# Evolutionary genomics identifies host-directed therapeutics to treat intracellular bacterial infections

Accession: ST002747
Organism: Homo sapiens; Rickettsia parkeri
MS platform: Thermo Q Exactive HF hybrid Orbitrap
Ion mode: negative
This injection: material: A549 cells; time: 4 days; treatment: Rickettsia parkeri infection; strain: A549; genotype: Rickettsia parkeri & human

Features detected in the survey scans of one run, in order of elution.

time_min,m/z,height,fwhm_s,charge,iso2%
1.43,126.8809,6.4e5,5,-,-
1.43,128.8780,4.0e5,6,-,-
1.43,136.9097,4.0e5,16,-,-
1.43,197.8897,3.4e5,5,-,-
1.43,182.8965,3.3e5,16,-,-
1.43,501.1815,1.3e5,3,-,-
1.43,174.8647,1.3e5,7,-,-
1.43,450.1843,1.0e5,3,-,-
1.43,423.1655,9.3e4,3,-,-
1.44,180.8996,1.1e6,16,-,-
1.44,102.9487,6.0e5,17,-,-
1.44,188.9331,5.0e5,12,-,-
1.44,112.9881,3.2e5,3,-,-
1.44,98.0247,2.6e5,5,-,-
1.44,386.8414,2.1e5,6,1,30
1.44,326.8300,1.5e5,7,-,-
1.44,96.9696,1.3e5,11,-,-
1.44,92.9199,1.2e5,7,-,-
1.44,160.8039,1.1e5,4,-,-
1.44,376.8125,1.1e5,6,-,-
1.44,190.8795,1.0e5,8,-,-
1.45,214.8800,4.0e5,5,-,-
1.45,238.8582,3.7e5,5,-,-
1.45,192.9286,3.5e5,12,-,-
1.45,185.8656,2.1e5,8,-,-
1.45,143.8650,1.8e5,8,-,-
1.45,191.9321,1.8e5,16,-,-
1.45,349.8671,1.8e5,13,1,-
1.45,363.8760,1.6e5,14,-,-
1.45,326.9034,1.2e5,15,-,-
1.45,216.8768,1.2e5,5,-,-
1.45,265.8772,1.2e5,4,-,-
1.45,197.9631,1.0e5,6,-,-
1.46,258.9158,4.5e5,16,-,-
1.46,240.9108,2.8e5,9,-,-
1.46,196.9104,1.5e5,4,-,-
1.46,240.8553,2.1e5,5,-,-
1.46,87.9253,1.6e5,17,-,-
1.46,339.8382,1.6e5,16,-,-
1.46,138.9068,1.4e5,10,-,-
1.46,194.9242,1.4e5,13,-,-
1.46,338.8591,1.3e5,8,-,-
1.47,248.8870,1.5e5,13,-,-
1.48,134.0471,3.3e5,22,-,-
1.48,141.8679,3.0e5,8,-,-
1.48,83.0363,2.0e5,4,-,-
1.48,158.8466,4.9e5,14,-,-
1.48,299.9190,2.7e5,16,-,-
1.48,190.9758,9.5e4,8,-,-
1.50,61.9882,1.3e6,2,-,-
1.51,161.8424,1.8e5,14,-,-
1.51,206.9516,1.2e5,5,-,-
1.51,242.9284,1.1e5,4,-,-
1.52,185.0429,2.0e5,5,-,-
1.52,216.9804,1.9e5,6,-,-
1.53,284.9390,1.2e5,4,-,-
1.55,129.0557,8.3e5,7,-,-
1.55,101.0244,3.4e5,7,-,-
1.55,90.9875,2.2e5,5,-,-
1.55,265.8509,1.3e5,12,-,-
1.55,267.8479,9.8e4,12,-,-
1.55,91.0068,9.5e4,13,-,-
1.55,159.0662,1.1e6,5,1,-
1.55,97.0659,7.7e5,5,1,-
1.55,102.9568,3.1e5,16,-,-
1.55,140.9860,2.5e5,19,-,-
1.55,227.0537,1.1e5,5,-,-
1.56,255.8222,9.5e5,13,-,-
1.56,257.8192,9.1e5,13,-,-
1.56,215.8684,1.7e5,13,-,-
1.56,219.8453,1.1e5,10,-,-
1.56,217.8654,1.1e5,12,-,-
1.57,209.8337,1.3e5,10,-,-
1.57,143.0348,2.4e5,5,-,-
1.57,99.0451,1.6e5,3,-,-
1.58,104.9538,1.2e5,14,-,-
1.60,259.8161,3.1e5,12,-,-
1.60,173.9261,1.5e5,7,-,-
1.60,83.0251,2.3e5,10,-,-
1.60,90.9883,2.2e5,5,-,-
1.61,129.0556,1.0e6,4,1,-
1.61,92.9279,2.2e5,12,-,-
1.61,94.9250,1.5e5,10,-,-
1.62,137.0409,1.5e5,4,-,-
1.62,221.9028,2.6e5,15,-,-
1.63,137.0637,3.4e5,8,-,-
1.63,173.0818,2.5e5,9,-,-
1.63,137.0291,1.5e5,5,-,-
1.64,267.0575,2.3e5,6,-,-
1.65,129.0556,1.1e6,3,-,-
1.65,166.0226,1.8e5,5,-,-
1.65,331.0058,1.4e5,6,-,-
1.65,289.0395,1.1e5,7,-,-
1.67,89.0244,1.2e6,34,-,-
1.67,121.0294,5.5e5,8,-,-
1.67,145.0505,3.3e5,10,-,-
1.67,197.0931,2.7e5,7,-,-
1.67,299.0682,1.8e5,6,-,-
1.67,187.0611,1.7e5,9,-,-
1.67,251.0284,1.3e5,11,-,-
1.68,84.9512,6.5e5,9,-,-
1.68,316.0583,1.1e5,4,-,-
1.68,181.0481,9.9e4,3,-,-
1.69,209.0455,6.2e5,11,-,-
1.69,141.8679,5.1e5,8,-,-
1.69,143.8650,2.8e5,8,-,-
1.69,138.0327,1.6e5,14,-,-
1.69,233.0766,1.4e5,8,-,-
1.69,113.0079,1.3e5,13,-,-
1.69,215.0925,1.1e5,6,-,-
1.69,139.0397,1.0e5,14,-,-
1.69,121.9439,9.5e4,5,-,-
1.70,103.0400,6.5e5,2,-,-
1.70,191.8550,5.4e5,8,-,-
1.70,185.8656,3.3e5,8,-,-
1.70,119.9469,3.0e5,5,-,-
1.70,188.8615,1.3e5,8,-,-
1.71,175.9811,1.0e5,12,-,-
1.71,245.1029,1.1e5,8,-,-
1.72,103.0400,1.1e6,3,1,-
1.72,197.8897,2.4e5,19,-,-
1.73,167.9316,1.7e5,8,-,-
1.73,171.0662,1.3e5,8,-,-
1.73,129.0193,6.3e5,9,-,-
1.73,137.0049,2.9e5,5,-,-
1.73,214.9364,1.9e5,7,-,-
1.73,199.8867,9.4e4,7,-,-
1.75,200.0312,4.8e5,9,-,-
1.75,103.9200,4.5e5,3,-,-
1.75,115.0036,4.4e5,12,-,-
1.76,207.9185,1.2e6,35,-,-
1.76,205.9232,1.0e5,7,-,-
1.78,241.9651,3.2e5,5,-,-
1.79,103.9199,6.6e5,3,-,-
1.79,90.9874,2.1e5,5,-,-
1.79,214.8679,1.2e5,7,-,-
1.79,509.0686,1.1e5,5,-,-
1.79,366.8573,1.0e5,14,-,-
1.80,241.8272,3.6e5,4,-,-
1.80,180.9189,1.4e5,11,-,-
1.83,103.9199,5.5e5,2,-,-
1.83,129.9756,4.4e5,32,-,-
1.84,241.9690,4.5e5,8,-,-
1.84,62.9853,1.7e5,11,-,-
1.84,254.1358,1.2e5,7,-,-
1.84,616.2391,9.8e4,10,-,-
1.84,224.9087,1.2e6,32,-,-
1.84,163.9287,2.3e5,32,-,-
1.84,292.8963,1.6e5,27,-,-
1.86,383.8476,1.1e5,18,-,-
1.86,209.9189,1.0e5,15,-,-
1.86,222.9134,9.6e4,20,-,-
1.88,104.9278,1.1e5,15,-,-
1.89,103.9200,7.7e5,4,-,-
1.90,241.9177,1.6e5,5,-,-
1.90,215.8683,1.4e5,19,-,-
1.90,217.8654,1.2e5,12,-,-
1.92,193.9105,2.3e5,27,-,-
1.95,61.9791,1.0e6,3,-,-
1.95,342.0877,9.6e5,10,1,-
1.95,122.8939,9.0e5,27,-,-
1.95,103.9200,8.8e5,5,-,-
1.95,359.0780,6.2e5,6,-,-
1.95,170.8840,6.1e5,28,-,-
1.95,186.8975,4.5e5,29,-,-
1.95,60.4761,3.9e5,31,-,-
1.95,247.8923,3.6e5,29,-,-
1.95,309.8601,3.5e5,23,-,-
1.95,124.8909,2.8e5,20,-,-
1.95,167.9793,2.4e5,8,-,-
1.95,219.0872,2.2e5,5,-,-
1.95,333.8996,1.6e5,23,-,-
1.96,231.9432,1.2e6,28,-,-
1.96,207.8367,5.0e5,22,-,-
1.96,205.8396,4.4e5,28,-,-
1.96,282.8410,3.1e5,26,-,-
1.96,379.8654,2.3e5,28,-,-
1.96,284.8379,2.2e5,20,-,-
1.96,232.8587,2.0e5,7,-,-
1.96,209.8337,1.6e5,12,-,-
1.96,219.8453,1.2e5,4,-,-
1.96,247.0006,1.1e5,4,-,-
1.96,218.8758,9.2e4,12,-,-
1.97,188.8946,1.7e5,22,-,-
1.97,166.8916,1.5e5,29,-,-
1.98,166.0508,2.7e5,22,-,-
1.98,90.9871,2.0e5,6,-,-
1.99,91.0069,9.1e4,7,-,-
2.00,179.8403,2.4e5,24,-,-
2.00,198.8083,1.6e5,10,-,-
2.00,213.8830,1.4e5,24,-,-
2.00,207.0121,9.5e4,8,-,-
2.01,316.9210,6.4e5,24,-,-
2.01,215.8807,4.8e5,34,1,32
2.01,214.9397,2.8e5,3,-,-
2.01,316.9092,2.8e5,21,-,-
2.01,181.8374,2.2e5,19,-,-
2.01,214.8678,1.9e5,12,-,-
2.01,182.0458,1.7e5,8,-,-
2.01,201.0768,1.6e5,7,-,-
